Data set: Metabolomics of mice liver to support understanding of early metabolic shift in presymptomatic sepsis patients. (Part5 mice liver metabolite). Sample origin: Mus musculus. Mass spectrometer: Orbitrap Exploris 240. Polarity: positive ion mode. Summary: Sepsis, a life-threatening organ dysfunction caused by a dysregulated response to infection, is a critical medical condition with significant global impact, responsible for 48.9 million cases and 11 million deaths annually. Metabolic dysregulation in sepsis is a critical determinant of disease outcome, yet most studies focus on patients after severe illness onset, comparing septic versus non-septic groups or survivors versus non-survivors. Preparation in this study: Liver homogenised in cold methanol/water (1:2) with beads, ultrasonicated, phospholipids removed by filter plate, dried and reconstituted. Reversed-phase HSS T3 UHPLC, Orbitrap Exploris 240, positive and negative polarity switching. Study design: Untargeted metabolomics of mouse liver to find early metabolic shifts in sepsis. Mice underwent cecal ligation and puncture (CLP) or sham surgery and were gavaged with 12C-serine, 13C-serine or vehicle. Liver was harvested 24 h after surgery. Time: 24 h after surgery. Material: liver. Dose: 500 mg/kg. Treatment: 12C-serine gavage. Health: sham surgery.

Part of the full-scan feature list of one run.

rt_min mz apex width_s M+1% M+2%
7.19 824.692 5.2e5 2 - -
7.19 599.380 5.1e5 3 - -
7.19 808.615 4.4e5 4 - -
7.19 830.557 4.4e5 3 - -
7.19 395.227 4.2e5 3 - -
7.19 733.398 4.1e5 4 - -
7.19 824.443 3.9e5 3 - -
7.19 803.458 3.9e5 3 - -
7.19 88.076 3.8e5 156 - -
7.19 824.566 3.6e5 3 - -
7.19 671.247 3.4e5 3 - -
7.19 865.475 3.3e5 3 143 -
7.19 777.421 3.2e5 8 - -
7.19 699.879 3.1e5 3 - -
7.19 921.499 3.1e5 3 - -
7.19 806.688 3.0e5 3 - -
7.19 576.329 2.5e5 3 - -
7.19 921.354 2.4e5 4 - -
7.19 734.844 2.3e5 3 - -
7.19 644.949 2.0e5 3 - -
7.19 693.385 2.0e5 3 - -
7.20 840.478 1.2e6 4 - -
7.20 698.744 1.1e6 3 - -
7.20 696.391 1.1e6 3 87 -
7.20 840.227 1.1e6 4 58 -
7.20 782.786 1.1e6 3 80 -
7.20 699.079 6.4e5 3 - -
7.20 808.780 6.3e5 3 - -
7.20 672.784 6.3e5 3 - -
7.20 756.421 6.1e5 3 57 -
7.20 672.182 5.3e5 3 - -
7.20 842.969 5.3e5 3 - -
7.20 801.965 4.8e5 4 75 -
7.20 659.856 4.5e5 3 - -
7.20 733.285 4.5e5 3 - -
7.20 803.292 4.3e5 3 - -
7.20 742.427 4.2e5 3 - -
7.20 789.873 4.1e5 2 - -
7.20 560.487 3.8e5 3 - -
7.20 801.801 3.8e5 7 137 -
